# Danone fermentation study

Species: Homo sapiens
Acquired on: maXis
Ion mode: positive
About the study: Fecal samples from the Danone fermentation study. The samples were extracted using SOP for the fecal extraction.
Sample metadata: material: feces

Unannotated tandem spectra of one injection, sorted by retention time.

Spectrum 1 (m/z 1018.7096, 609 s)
MZ                RelativeIntensity
===================================
87.0460           117
115.0765          34
621.4158          38
795.5450          29
853.6013          36
911.6243          31
912.6259          39
989.6991          43
990.1920          42
1015.2103         76
1015.7278         122
1016.2308         263
1016.7431         115
1018.7104         1000

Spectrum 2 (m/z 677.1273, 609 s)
MZ                RelativeIntensity
===================================
337.1063          508
338.1096          58
365.1373          1000
366.1414          147
677.1255          301

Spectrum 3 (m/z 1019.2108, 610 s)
MZ                RelativeIntensity
===================================
117.0887          24
621.4168          21
679.4688          23
853.5988          28
911.6171          21
989.6885          29
990.1871          46
1015.2187         80
1015.7142         106
1016.2378         202
1016.7335         267
1017.2394         96
1017.6989         440
1019.2084         1000

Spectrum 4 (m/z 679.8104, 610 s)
MZ                RelativeIntensity
===================================
175.1343          43
337.1052          434
338.1115          95
365.1365          1000
366.1398          315
367.1382          44
447.2939          60
676.7884          239
677.1237          269
677.4539          228
677.7929          94
678.1301          50

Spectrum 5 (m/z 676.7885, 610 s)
MZ                RelativeIntensity
===================================
99.0800           45
117.0916          61
214.1413          42
337.1052          424
338.1089          90
365.1372          1000
366.1398          183
525.3558          44
676.7900          338

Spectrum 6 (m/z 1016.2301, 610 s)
MZ                RelativeIntensity
===================================
87.0438           497
175.1336          284
200.1212          278
337.1075          239
679.4583          330
795.5486          264
853.5871          241
995.1876          227
995.6839          219
996.6771          210
1013.2356         202
1013.7636         315
1014.2548         480
1016.2418         1000

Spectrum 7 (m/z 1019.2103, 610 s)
MZ                RelativeIntensity
===================================
87.0439           38
389.2490          29
621.4138          21
679.4656          23
738.5028          24
853.6037          20
989.6867          23
1015.2065         62
1015.7136         100
1016.2277         127
1016.7304         183
1017.2297         128
1017.7036         396
1019.2101         1000

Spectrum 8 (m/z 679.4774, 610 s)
MZ                RelativeIntensity
===================================
117.0917          46
233.1748          42
267.1780          44
337.1046          479
338.1056          81
365.1366          1000
366.1429          220
676.7899          274
677.1251          271
677.4534          185
677.7865          72

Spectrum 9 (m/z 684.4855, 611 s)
MZ                RelativeIntensity
===================================
87.0440           378
99.0813           459
117.0918          699
267.1794          711
305.8727          465
389.2527          488
409.2656          412
438.2892          465
447.2975          588
505.3327          495
563.3809          376
621.4182          705
679.4650          1000
680.4638          401

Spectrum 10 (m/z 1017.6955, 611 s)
MZ                RelativeIntensity
===================================
87.0435           139
389.2549          116
505.3374          92
563.3819          83
621.4145          94
679.4617          113
737.4940          96
853.5855          89
854.5837          78
995.1843          99
1014.2639         83
1015.2143         151
1015.7073         262
1017.6946         1000

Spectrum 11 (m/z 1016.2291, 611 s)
MZ                RelativeIntensity
===================================
87.0435           322
99.0837           233
117.0933          143
175.1324          170
389.2509          208
445.2811          137
505.3373          228
621.4171          215
679.4597          297
737.4986          347
795.5477          353
853.5834          324
911.6077          213
1016.2246         1000

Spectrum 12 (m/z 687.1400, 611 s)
MZ                RelativeIntensity
===================================
99.0800           28
247.8304          27
267.1767          31
305.8733          30
438.2903          30
467.3125          25
505.3393          24
621.4217          34
679.4677          52
679.8165          25
685.1505          48
685.4453          42
685.4893          48
687.1404          1000

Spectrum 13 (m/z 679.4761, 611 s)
MZ                RelativeIntensity
===================================
117.0911          64
175.1344          47
337.1053          401
338.1096          77
365.1371          1000
366.1389          192
389.2530          54
447.2908          69
505.3350          69
676.7888          255
677.1224          251
677.4093          122
677.4600          247
677.7979          109

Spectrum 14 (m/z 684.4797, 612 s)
MZ                RelativeIntensity
===================================
99.0805           623
117.0907          932
186.1262          497
267.1750          665
325.2200          495
366.1393          444
389.2578          470
438.2931          549
447.2967          768
467.3128          795
505.3383          666
563.3818          476
621.4233          856
679.4650          1000

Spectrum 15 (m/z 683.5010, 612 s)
MZ                RelativeIntensity
===================================
81.0314           490
117.0913          419
175.1346          408
337.1079          462
338.1098          494
365.1355          1000
366.1394          893
389.2553          410
438.2910          463
447.2944          384
505.3361          534
621.4227          463
679.4683          529
680.4703          398

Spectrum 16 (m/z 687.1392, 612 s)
MZ                RelativeIntensity
===================================
99.0813           31
117.0916          23
186.1254          24
247.8307          29
389.2515          27
447.2946          25
467.3105          27
505.3390          29
621.4232          26
679.4646          40
685.1564          58
685.4417          43
685.4888          64
687.1399          1000

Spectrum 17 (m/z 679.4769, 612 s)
MZ                RelativeIntensity
===================================
99.0801           64
117.0903          72
233.1766          66
267.1764          77
337.1061          613
338.1098          125
365.1376          1000
366.1418          263
447.2969          87
676.7888          242
677.1260          242
677.4178          141
677.4604          230
677.7943          100

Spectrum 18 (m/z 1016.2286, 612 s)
MZ                RelativeIntensity
===================================
87.0454           244
563.3821          391
564.3752          133
621.4224          172
679.4625          238
680.4777          168
737.4985          215
795.5506          189
853.5907          138
911.6390          276
995.1840          193
1013.7520         207
1014.2491         200
1016.2341         1000

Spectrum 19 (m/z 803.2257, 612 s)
MZ                RelativeIntensity
===================================
87.0447           62
99.0817           96
117.0904          48
305.8680          48
389.2518          68
438.8000          56
737.5090          65
783.8774          66
795.5559          61
800.5377          92
800.8900          164
801.2238          166
801.5706          266
803.2265          1000

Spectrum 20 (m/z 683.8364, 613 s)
MZ                RelativeIntensity
===================================
117.0921          646
175.1317          472
233.1750          451
305.8715          568
325.2218          500
365.1354          828
366.1396          1000
438.2902          775
447.2913          691
505.3386          647
563.3820          560
621.4220          488
679.4633          860
680.4703          529

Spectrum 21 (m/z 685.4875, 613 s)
MZ                RelativeIntensity
===================================
117.0899          725
175.1340          525
186.1262          484
215.1455          466
267.1773          481
389.2512          613
409.2699          476
447.2933          861
467.3093          497
505.3397          800
525.3537          570
621.4190          881
679.4685          1000
685.4869          970

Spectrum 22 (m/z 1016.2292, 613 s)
MZ                RelativeIntensity
===================================
87.0431           128
99.0799           141
175.1335          99
447.2889          119
563.3798          173
621.4212          210
679.4683          150
737.5023          120
795.5469          111
853.5948          174
912.6423          97
969.6738          103
995.1788          96
1016.2322         1000

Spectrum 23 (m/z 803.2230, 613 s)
MZ                RelativeIntensity
===================================
87.0446           46
117.0903          60
306.2098          43
447.2977          46
467.3138          48
679.4607          57
680.4705          47
795.5490          59
796.5552          61
800.5619          62
800.8879          50
801.2354          127
801.5775          144
803.2208          1000

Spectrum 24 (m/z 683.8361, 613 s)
MZ                RelativeIntensity
===================================
117.0912          859
267.1792          747
365.1381          628
366.1411          505
409.2667          622
438.2924          596
447.2961          1000
467.3111          461
496.3285          546
505.3386          542
563.3782          771
621.4152          800
679.4664          960
680.4722          510

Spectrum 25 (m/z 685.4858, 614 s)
MZ                RelativeIntensity
===================================
117.0910          746
175.1324          463
247.8302          460
267.1783          531
273.1894          451
389.2501          522
438.2871          449
447.2935          795
467.3080          512
505.3336          608
563.3800          584
621.4192          542
679.4636          1000
685.4831          778

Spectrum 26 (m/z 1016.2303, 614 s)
MZ                RelativeIntensity
===================================
87.0435           381
117.0909          212
447.2956          143
505.3398          219
563.3755          166
621.4172          188
679.4601          314
737.5055          270
738.5097          153
795.5448          301
853.5828          210
911.6356          216
994.6814          194
1016.2244         1000

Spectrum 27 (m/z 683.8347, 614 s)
MZ                RelativeIntensity
===================================
117.0916          908
175.1330          513
247.8302          622
267.1768          608
365.1335          546
366.1388          545
389.2514          553
447.2937          733
467.3084          632
496.3292          511
505.3367          732
563.3757          749
621.4197          718
679.4604          1000

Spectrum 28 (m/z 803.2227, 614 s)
MZ                RelativeIntensity
===================================
87.0422           43
99.0794           43
117.0909          46
438.2833          45
447.2974          47
525.3513          52
783.5337          39
783.8793          49
795.5449          43
800.5484          67
800.8906          63
801.2315          226
801.5692          200
803.2198          1000

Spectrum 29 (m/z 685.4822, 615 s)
MZ                RelativeIntensity
===================================
99.0798           640
117.0913          1000
175.1328          630
267.1779          901
305.8693          542
325.2202          697
447.2917          716
467.3057          691
496.3336          548
505.3331          620
563.3783          617
621.4212          700
679.4647          988
680.4694          554

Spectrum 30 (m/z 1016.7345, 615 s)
MZ                RelativeIntensity
===================================
87.0435           194
175.1339          145
447.2917          149
505.3371          169
563.3766          185
621.4186          218
679.4593          321
737.5000          416
795.5423          336
853.5876          288
911.6229          140
969.6683          145
1015.2038         328
1016.7278         1000

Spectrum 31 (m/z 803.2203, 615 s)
MZ                RelativeIntensity
===================================
87.0455           34
117.0917          32
175.1363          41
389.2519          38
447.2918          37
467.3062          34
496.3282          35
686.7977          32
795.5369          41
800.5463          35
800.9009          74
801.2338          194
801.5707          179
803.2236          1000

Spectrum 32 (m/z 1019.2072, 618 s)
MZ                RelativeIntensity
===================================
505.3366          14
563.3760          18
621.4192          17
679.4564          21
737.4983          25
795.5443          27
853.5879          25
911.6256          13
1015.7027         16
1016.2292         80
1016.7314         90
1017.2286         58
1017.6882         73
1019.2083         1000

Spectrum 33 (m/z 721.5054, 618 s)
MZ                RelativeIntensity
===================================
439.2065          63
495.2600          45
551.3235          63
607.3843          48
663.4488          132
664.4655          41
685.4355          1000
686.4385          91
721.5058          167

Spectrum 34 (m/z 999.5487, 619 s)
MZ                RelativeIntensity
===================================
337.1049          1000
338.1084          210
339.1089          44
685.4385          148
686.4346          76

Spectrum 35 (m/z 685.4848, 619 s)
MZ                RelativeIntensity
===================================
99.0805           468
117.0905          830
247.8297          464
267.1772          717
273.1862          543
305.8715          605
325.2191          640
389.2528          587
409.2673          489
447.2932          693
505.3329          608
563.3768          631
621.4160          544
679.4642          1000

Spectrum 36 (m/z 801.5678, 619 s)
MZ                RelativeIntensity
===================================
101.0964          176
233.1734          179
447.2929          153
496.3305          166
505.3289          153
554.3747          172
583.3874          245
621.4196          152
679.4542          213
737.4991          243
795.5534          214
796.5468          219
799.9064          176
801.5670          1000

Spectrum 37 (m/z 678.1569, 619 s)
MZ                RelativeIntensity
===================================
117.0892          192
247.8314          149
267.1779          132
337.1030          480
365.1346          1000
366.1385          172
380.2446          161
389.2495          191
438.2888          176
447.2894          202
467.3076          137
495.2710          115
505.3351          176
663.4557          162

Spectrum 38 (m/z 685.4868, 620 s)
MZ                RelativeIntensity
===================================
99.0797           551
117.0905          721
247.8298          624
267.1766          695
305.8730          636
325.2194          588
389.2522          590
438.2876          554
447.2937          772
467.3076          575
505.3330          642
563.3785          590
621.4148          718
679.4619          1000

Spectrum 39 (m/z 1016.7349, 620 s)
MZ                RelativeIntensity
===================================
175.1330          104
447.2944          121
505.3326          149
563.3779          154
621.4227          199
679.4621          305
737.5008          196
795.5478          219
796.5443          116
853.5860          175
911.6323          166
969.6617          115
1015.2115         115
1016.7292         1000

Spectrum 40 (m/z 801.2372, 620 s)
MZ                RelativeIntensity
===================================
87.0426           188
99.0823           207
175.1337          241
233.1741          164
438.2856          217
447.2976          221
496.3355          217
496.8327          230
525.3524          336
583.3986          231
737.5024          182
795.5455          240
796.5543          241
801.2366          1000

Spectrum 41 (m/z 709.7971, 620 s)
MZ                RelativeIntensity
===================================
337.1064          58
365.1375          1000
366.1369          184
686.8044          574
687.1370          644
687.4736          493
687.8046          217
688.1411          83
705.8098          70
706.1432          244
706.4865          266
706.8143          172
707.1373          51
707.4838          98

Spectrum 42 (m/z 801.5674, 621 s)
MZ                RelativeIntensity
===================================
87.0438           139
99.0790           143
101.0962          127
117.0915          159
157.1173          138
438.2859          211
467.3103          205
505.3346          155
679.4564          196
737.5052          189
795.5483          188
799.5538          165
799.9244          128
801.5652          1000

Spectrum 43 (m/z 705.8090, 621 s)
MZ                RelativeIntensity
===================================
87.0431           52
365.1360          1000
366.1370          161
686.8084          533
687.1364          399
687.4694          350
687.8154          109
688.1458          43
704.1534          44
705.8144          602

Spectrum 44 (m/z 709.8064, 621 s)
MZ                RelativeIntensity
===================================
226.9492          40
365.1355          1000
366.1389          278
686.8033          645
687.1351          747
687.4742          307
687.8051          238
688.1340          135
705.8112          132
706.1447          412
706.4811          407
706.8168          245
707.1498          58
707.4882          206

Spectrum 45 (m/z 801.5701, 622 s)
MZ                RelativeIntensity
===================================
99.0793           189
175.1335          180
363.9130          161
438.2891          157
467.3116          167
496.3286          220
525.3539          200
583.3911          159
621.4196          161
737.5054          175
795.5513          236
799.5766          169
799.9193          218
801.5685          1000

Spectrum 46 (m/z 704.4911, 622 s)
MZ                RelativeIntensity
===================================
101.0956          51
117.0897          49
305.8742          55
365.1367          1000
366.1380          215
445.2909          48
447.2896          47
467.3033          60
686.8090          208
687.1400          326
687.4626          95
701.4933          69
702.0082          49
704.4837          107

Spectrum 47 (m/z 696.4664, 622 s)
MZ                RelativeIntensity
===================================
186.1258          114
203.1343          125
315.2099          111
337.1031          130
416.3187          140
445.2711          114
447.3036          109
466.8022          130
679.4537          122
692.8021          391
693.1191          133
693.4529          111
694.4830          261
696.4683          1000

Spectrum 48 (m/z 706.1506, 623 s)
MZ                RelativeIntensity
===================================
117.0912          53
186.1227          48
313.2018          41
337.1082          67
365.1362          885
366.1403          209
686.8035          529
687.1349          380
687.4752          234
687.8031          135
703.8250          86
704.1580          90
704.4881          95
706.1508          1000

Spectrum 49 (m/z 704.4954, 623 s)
MZ                RelativeIntensity
===================================
87.0429           53
99.0825           62
175.1299          48
365.1364          1000
366.1379          164
387.2341          82
445.2719          59
506.3454          51
554.3737          50
563.3807          53
621.4242          53
686.8074          266
687.1390          85
687.4617          88

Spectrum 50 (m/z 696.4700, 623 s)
MZ                RelativeIntensity
===================================
81.0316           77
87.0442           105
117.0926          156
200.1208          94
229.1454          130
233.1683          124
247.1617          86
286.8581          82
337.1086          95
416.3166          109
525.3441          92
693.1215          110
694.4598          97
696.4689          1000

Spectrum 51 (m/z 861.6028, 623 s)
MZ                RelativeIntensity
===================================
99.0803           53
117.0893          53
438.2932          69
802.8934          167
803.2147          227
803.5615          162
803.8892          121
853.5967          63
858.5943          54
858.9748          78
859.2888          196
859.6113          347
859.9467          234
861.5982          1000

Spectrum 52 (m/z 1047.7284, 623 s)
MZ                RelativeIntensity
===================================
87.0451           59
835.0429          43
1017.7031         59
1018.7169         250
1019.2073         339
1019.7086         193
1024.1980         82
1032.8201         43
1044.2203         121
1044.2726         62
1044.7166         110
1045.2478         123
1045.7389         116
1047.7207         1000

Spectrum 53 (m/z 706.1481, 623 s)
MZ                RelativeIntensity
===================================
87.0448           37
337.1049          49
365.1358          750
366.1364          147
367.1389          33
621.4193          34
686.8017          337
687.1391          265
687.4705          112
687.8081          41
703.8209          111
704.1529          103
704.4922          163
706.1465          1000

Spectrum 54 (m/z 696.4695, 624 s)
MZ                RelativeIntensity
===================================
81.0303           77
337.1067          82
379.7355          66
416.3176          124
437.2797          62
438.2883          77
545.3661          63
554.3736          75
692.7946          76
693.1413          71
693.4430          95
693.4796          63
694.4762          128
696.4717          1000

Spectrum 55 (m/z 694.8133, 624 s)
MZ                RelativeIntensity
===================================
87.0432           204
99.0800           229
157.1215          284
200.1261          256
233.1757          259
345.2310          234
409.2617          316
416.3138          284
691.4653          1000
691.8002          654
692.1318          754
692.4597          731
692.7972          420
693.1400          440

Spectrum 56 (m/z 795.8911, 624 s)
MZ                RelativeIntensity
===================================
117.0913          484
175.1306          225
364.2521          223
389.2529          214
447.2892          363
467.3132          291
496.3285          216
505.3326          249
525.3518          316
554.3650          244
563.3848          276
737.5054          240
792.8738          216
793.4904          1000

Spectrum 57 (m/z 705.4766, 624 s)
MZ                RelativeIntensity
===================================
87.0445           57
117.0904          94
157.1240          61
247.8316          43
286.8601          39
325.2193          60
337.1063          40
365.1359          785
366.1390          174
686.8031          165
687.1346          226
687.4700          112
703.8153          138
705.4752          1000

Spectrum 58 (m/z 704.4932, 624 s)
MZ                RelativeIntensity
===================================
87.0456           104
117.0888          108
337.1052          83
365.1331          1000
366.1340          134
445.2805          76
447.2939          88
467.3079          84
467.8117          76
505.3353          82
621.4218          90
686.8025          155
687.4832          78
704.4886          227

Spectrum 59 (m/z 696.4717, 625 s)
MZ                RelativeIntensity
===================================
87.0435           118
117.0893          96
267.1812          90
315.2017          140
409.2702          77
416.3159          115
526.3594          71
679.4540          70
692.7913          83
693.1338          77
693.4761          92
694.4922          85
694.8163          75
696.4713          1000

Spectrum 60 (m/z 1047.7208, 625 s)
MZ                RelativeIntensity
===================================
87.0471           98
175.1322          42
445.2806          52
853.5979          60
911.6511          42
1018.7034         88
1019.2064         102
1019.7076         87
1024.2097         41
1044.2244         110
1044.7349         113
1045.2360         120
1045.7550         73
1047.7189         1000

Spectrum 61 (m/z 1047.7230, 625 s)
MZ                RelativeIntensity
===================================
87.0443           86
447.2929          37
621.4172          36
737.5016          34
1018.7104         78
1019.2037         54
1019.7003         59
1023.6964         47
1024.2014         63
1044.2336         47
1044.7263         146
1045.2506         179
1045.7527         102
1047.7217         1000

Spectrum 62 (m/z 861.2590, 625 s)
MZ                RelativeIntensity
===================================
99.0813           54
117.0913          69
795.5388          50
802.8989          56
803.2241          206
803.5579          256
803.8864          81
804.2243          49
854.5914          56
857.6765          68
858.6743          73
859.2774          195
859.6102          221
861.2586          1000

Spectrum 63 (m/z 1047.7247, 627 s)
MZ                RelativeIntensity
===================================
87.0450           31
117.0904          22
389.2463          29
563.3750          35
737.4901          44
795.5451          41
853.5717          30
1019.2134         22
1024.2047         37
1044.2297         103
1044.7347         77
1045.2452         151
1045.7568         95
1047.7229         1000

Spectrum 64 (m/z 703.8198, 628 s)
MZ                RelativeIntensity
===================================
87.0430           278
99.0805           254
117.0898          292
175.1323          215
267.1756          285
325.2171          278
365.1373          1000
389.2541          299
447.2939          324
496.3282          227
505.3323          219
621.4238          379
679.4623          442
703.8144          248

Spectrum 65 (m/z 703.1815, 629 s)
MZ                RelativeIntensity
===================================
87.0430           411
117.0904          571
175.1325          505
365.1359          1000
389.2523          430
409.2666          400
438.2870          518
447.2917          467
467.3085          449
496.3316          398
505.3349          476
563.3804          358
621.4163          364
679.4615          698

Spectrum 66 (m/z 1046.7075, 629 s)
MZ                RelativeIntensity
===================================
87.0436           165
117.0924          62
563.3796          92
621.4138          74
679.4546          69
737.4988          70
795.5497          96
853.5920          88
911.6357          56
1023.7016         74
1024.7125         51
1044.2191         163
1044.7184         139
1046.7051         1000

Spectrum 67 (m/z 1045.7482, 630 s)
MZ                RelativeIntensity
===================================
87.0448           527
203.1282          200
447.2949          284
563.3745          299
621.4160          258
679.4537          351
737.5051          325
795.5505          303
796.5508          330
853.5908          284
969.6632          289
1027.7043         224
1044.2216         666
1045.7456         1000

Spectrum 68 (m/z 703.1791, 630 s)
MZ                RelativeIntensity
===================================
81.0308           455
99.0805           551
117.0896          556
186.1258          446
267.1776          472
305.8682          437
325.2207          501
365.1350          1000
389.2556          517
447.2899          664
505.3330          604
563.3740          617
621.4189          433
679.4581          669

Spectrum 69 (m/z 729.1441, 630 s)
MZ                RelativeIntensity
===================================
685.4326          583
686.4426          372
687.4482          90
705.8025          101
706.1469          837
706.4812          1000
706.8193          469
707.1506          347
707.4944          122
708.1385          71
725.1661          80
725.4940          177
726.4729          73
727.4731          620

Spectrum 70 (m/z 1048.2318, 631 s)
MZ                RelativeIntensity
===================================
505.3374          23
563.3806          23
737.4996          27
795.5434          27
853.5884          30
911.6197          22
1044.2246         29
1044.7247         55
1045.1790         26
1045.2484         132
1045.7568         99
1046.2523         84
1046.7052         216
1048.2307         1000

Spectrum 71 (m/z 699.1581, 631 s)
MZ                RelativeIntensity
===================================
87.0448           577
99.0797           862
157.1225          583
175.1320          566
247.8325          683
267.1799          620
305.8660          572
389.2500          1000
409.2687          961
447.2899          898
467.3047          765
505.3400          657
679.4620          646
696.4660          983

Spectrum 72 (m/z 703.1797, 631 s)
MZ                RelativeIntensity
===================================
99.0802           839
117.0917          921
175.1313          655
186.1232          875
233.1752          673
325.2175          705
365.1360          1000
409.2672          644
447.2927          902
467.3078          843
505.3381          676
563.3768          824
621.4216          973
679.4601          879

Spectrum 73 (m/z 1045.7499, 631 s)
MZ                RelativeIntensity
===================================
87.0434           284
447.2964          225
563.3753          216
621.4138          328
679.4605          240
737.5035          202
795.5443          288
853.5805          312
911.6317          282
912.6302          250
969.6706          175
1023.7015         187
1044.2306         419
1045.7582         1000

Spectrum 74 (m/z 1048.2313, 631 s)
MZ                RelativeIntensity
===================================
505.3337          20
621.4193          18
679.4619          25
737.4995          31
795.5410          34
853.5836          20
969.6810          18
1044.2250         26
1044.7218         33
1045.2474         116
1045.7535         98
1046.2561         65
1046.7086         207
1048.2306         1000

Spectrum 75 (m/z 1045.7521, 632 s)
MZ                RelativeIntensity
===================================
87.0445           201
117.0905          194
447.2932          163
505.3338          153
563.3759          302
621.4169          380
737.5023          384
795.5452          194
853.5847          238
911.6230          221
969.6668          178
970.6763          163
1044.2229         379
1045.7510         1000

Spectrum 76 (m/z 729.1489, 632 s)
MZ                RelativeIntensity
===================================
87.0415           41
337.1094          65
685.4333          465
686.4434          201
687.4404          92
705.7927          48
706.1503          1000
706.4855          669
706.8198          376
707.1537          316
707.4849          60
725.4994          117
725.8494          71
727.4689          252

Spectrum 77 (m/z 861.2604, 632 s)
MZ                RelativeIntensity
===================================
175.1321          43
525.3505          56
621.4250          53
802.8859          130
803.2226          142
803.5544          110
803.8787          40
853.5908          61
857.6835          57
857.9651          63
859.2747          126
859.6083          182
859.7090          39
861.2654          1000

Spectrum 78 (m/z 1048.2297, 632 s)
MZ                RelativeIntensity
===================================
87.0454           15
621.4154          24
679.4617          15
737.5001          28
795.5429          18
853.5873          17
969.6728          14
1044.2297         14
1044.7292         27
1045.2496         107
1045.7523         112
1046.2501         73
1046.7029         117
1048.2311         1000

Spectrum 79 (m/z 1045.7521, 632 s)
MZ                RelativeIntensity
===================================
87.0427           184
117.0910          191
175.1319          195
505.3274          179
563.3766          286
621.4163          319
679.4627          183
737.5043          316
795.5511          302
796.5488          179
853.5823          219
854.5872          230
1044.2393         273
1045.7543         1000

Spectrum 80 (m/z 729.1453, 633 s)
MZ                RelativeIntensity
===================================
685.4356          388
686.4379          412
687.4377          85
706.0583          93
706.1508          928
706.4867          1000
706.7542          58
706.8162          829
707.1569          414
707.4897          224
725.4838          142
725.8215          140
726.1549          67
727.4733          312

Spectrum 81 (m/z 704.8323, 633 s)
MZ                RelativeIntensity
===================================
101.0959          218
117.0905          257
175.1324          208
186.1230          211
267.1766          238
305.8718          232
365.1350          576
389.2515          219
438.2865          213
447.2919          208
505.3353          211
621.4186          265
679.4586          307
704.8317          1000

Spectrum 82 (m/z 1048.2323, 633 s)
MZ                RelativeIntensity
===================================
117.0919          15
505.3329          17
563.3773          18
679.4571          27
737.5041          28
795.5479          23
853.5791          15
912.6217          17
1044.7246         19
1045.2485         84
1045.7552         98
1046.2572         59
1046.7070         67
1048.2312         1000

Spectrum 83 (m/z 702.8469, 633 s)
MZ                RelativeIntensity
===================================
117.0911          869
186.1239          545
305.8729          677
365.1361          625
380.2452          579
389.2502          745
409.2688          599
438.2890          756
447.2916          1000
467.3078          608
496.3316          574
505.3344          657
621.4161          749
679.4614          825

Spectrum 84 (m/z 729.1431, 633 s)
MZ                RelativeIntensity
===================================
337.1046          115
685.4357          535
686.4349          247
705.8071          66
706.1506          947
706.4831          1000
706.7525          62
706.8181          709
707.1552          443
707.4870          106
725.4877          256
725.8297          131
726.1573          81
727.4708          229

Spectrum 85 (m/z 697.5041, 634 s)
MZ                RelativeIntensity
===================================
117.0904          990
186.1220          608
215.1461          586
247.8293          764
248.1646          550
389.2510          926
409.2653          968
438.2861          816
438.7891          540
447.2907          1000
467.3055          694
496.3277          678
505.3368          700
525.3519          812

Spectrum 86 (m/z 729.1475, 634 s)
MZ                RelativeIntensity
===================================
87.0429           73
685.4348          289
686.4448          123
705.4687          51
706.1514          838
706.4844          1000
706.8194          658
707.1546          268
707.4932          90
707.8250          54
725.4955          105
725.8266          176
726.1704          55
727.4763          216

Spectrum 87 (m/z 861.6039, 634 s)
MZ                RelativeIntensity
===================================
331.2162          41
389.2538          42
679.4552          44
795.5470          48
802.8873          129
803.2310          177
803.5538          132
803.8802          46
857.6731          53
859.2755          194
859.6072          184
859.6853          61
859.9442          92
861.5955          1000

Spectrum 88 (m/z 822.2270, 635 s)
MZ                RelativeIntensity
===================================
87.0428           266
101.0713          81
319.2118          103
706.8088          172
802.8875          537
803.2231          469
803.5490          352
803.8904          165
818.5666          122
819.9030          248
820.2391          430
820.5684          537
820.6937          103
822.2216          1000

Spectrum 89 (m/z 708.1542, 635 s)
MZ                RelativeIntensity
===================================
706.1500          822
706.4848          1000

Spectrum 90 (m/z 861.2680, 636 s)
MZ                RelativeIntensity
===================================
117.0925          45
438.7878          29
795.5451          34
802.8898          48
803.2220          136
803.5495          83
803.8912          56
804.2098          30
857.6505          37
858.2886          35
859.2254          39
859.2829          140
859.6131          263
861.2659          1000

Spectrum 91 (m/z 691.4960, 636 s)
MZ                RelativeIntensity
===================================
99.0814           356
108.0860          520
117.0927          485
137.1075          446
166.1282          313
175.1328          408
215.1515          545
254.1806          326
298.8808          322
505.3271          472
621.4092          309
622.4238          296
687.8177          434
689.4487          1000
